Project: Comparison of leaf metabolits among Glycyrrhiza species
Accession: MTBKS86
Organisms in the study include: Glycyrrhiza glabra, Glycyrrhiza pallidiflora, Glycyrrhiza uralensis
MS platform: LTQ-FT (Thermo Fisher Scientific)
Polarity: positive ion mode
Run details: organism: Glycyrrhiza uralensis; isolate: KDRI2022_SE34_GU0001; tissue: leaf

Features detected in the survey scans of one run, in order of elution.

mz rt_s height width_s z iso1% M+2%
379.039 1086 1.7e4 7 - - -
380.032 1092 4.0e4 9 1 19 -
309.998 1092 3.6e4 27 1 15 -
396.062 1094 1.8e4 17 - - -
235.181 1098 7.1e4 6 1 20 -
380.032 1100 4.3e4 23 1 17 -
746.236 1103 2.7e4 20 - - -
271.188 1103 1.7e4 15 - - -
377.042 1105 2.6e4 39 - - -
751.191 1105 2.5e4 20 1 33 -
379.039 1105 2.0e4 18 - - -
332.134 1118 2.9e4 13 - - -
235.181 1120 7.5e4 10 - - -
390.103 1120 2.0e4 12 1 18 -
309.998 1125 3.5e4 20 - - -
379.039 1126 2.2e4 102 - - -
899.204 1128 2.3e4 33 - - -
506.187 1132 1.8e4 13 - - -
271.188 1133 1.9e4 26 - - -
392.049 1133 1.5e4 5 2 54 -
396.062 1138 2.5e4 6 - - -
380.032 1141 4.6e4 27 - - -
395.048 1141 3.9e4 25 1 14 -
392.050 1141 3.6e4 13 - - -
395.055 1141 3.1e4 21 - - -
767.089 1141 2.7e4 21 1 32 -
355.066 1141 2.4e4 14 1 15 -
370.295 1141 2.1e4 8 - - -
1139.199 1141 1.9e4 21 1 46 -
762.173 1143 5.4e4 21 - - -
452.050 1143 3.4e4 22 - - -
417.041 1143 2.3e4 26 - - -
789.111 1143 2.0e4 18 1 27 -
469.354 1143 1.6e4 56 1 37 -
494.166 1145 1.6e4 12 - - -
783.094 1147 3.0e4 21 - - -
767.114 1147 2.2e4 21 - - -
392.050 1149 3.3e4 7 - - -
578.085 1149 2.7e4 18 - - -
763.177 1149 2.1e4 20 1 35 -
1155.164 1149 1.7e4 18 1 39 -
373.067 1149 1.6e4 21 1 28 -
996.451 1149 1.5e4 20 2 69 -
390.103 1151 9.5e4 25 1 13 -
380.032 1151 3.9e4 13 - - -
396.062 1151 2.9e4 14 - - -
377.042 1151 2.8e4 36 - - -
390.093 1151 1.9e4 25 - - -
981.351 1151 1.7e4 25 1 54 -
390.099 1151 1.6e4 21 - - -
586.123 1153 4.4e4 13 1 28 -
379.063 1153 1.7e4 5 - - -
751.134 1155 2.0e4 9 1 34 -
595.145 1156 9.3e4 24 1 47 7
307.075 1156 1.9e4 16 - - -
307.081 1158 6.5e4 14 - - -
617.127 1158 2.1e4 14 1 26 -
235.181 1160 9.0e4 125 1 10 -
767.202 1162 8.7e4 15 1 37 11
745.219 1162 7.2e4 17 1 45 11
727.209 1162 3.4e4 19 1 45 -
767.162 1162 1.7e4 17 1 33 -
745.183 1162 1.6e4 20 1 35 -
762.246 1163 5.0e4 15 1 43 12
767.188 1163 1.7e4 22 1 30 -
303.108 1165 3.1e4 13 1 17 -
309.999 1165 2.8e4 5 - - -
357.082 1165 1.5e4 13 - - -
379.064 1167 5.0e4 19 1 18 -
374.108 1168 3.4e4 19 - - -
261.131 1170 3.8e4 10 - - -
347.131 1172 2.8e4 5 - - -
380.032 1175 3.7e4 7 1 19 -
271.188 1178 1.9e4 27 1 18 -
589.144 1178 1.7e4 11 1 22 -
347.123 1180 2.0e4 14 1 19 -
671.274 1180 1.7e4 11 - - -
342.176 1181 7.4e4 14 1 15 -
342.168 1181 1.6e4 14 - - -
309.998 1183 3.5e4 30 1 16 31
1125.686 1191 1.5e4 79 - - -
921.187 1192 1.6e4 12 1 54 -
469.354 1192 1.5e4 19 - - -
899.205 1194 7.7e4 15 1 51 13
379.039 1194 2.1e4 11 1 10 53
236.184 1194 1.6e4 35 - - -
899.152 1194 1.5e4 13 1 45 -
271.188 1197 2.2e4 13 - - -
595.145 1204 2.3e4 25 1 46 -
629.172 1211 2.2e4 18 1 34 -
374.108 1215 6.1e4 20 1 11 -
379.064 1215 5.0e4 21 - - -
477.082 1215 1.6e4 21 1 27 -
380.032 1225 4.4e4 12 1 23 16
899.204 1227 1.9e4 23 - - -
235.181 1228 7.1e4 6 1 16 -
271.188 1228 1.9e4 41 - - -
373.076 1231 4.7e4 8 - - -
417.041 1233 1.8e4 20 - - -
380.032 1234 4.6e4 32 - - -
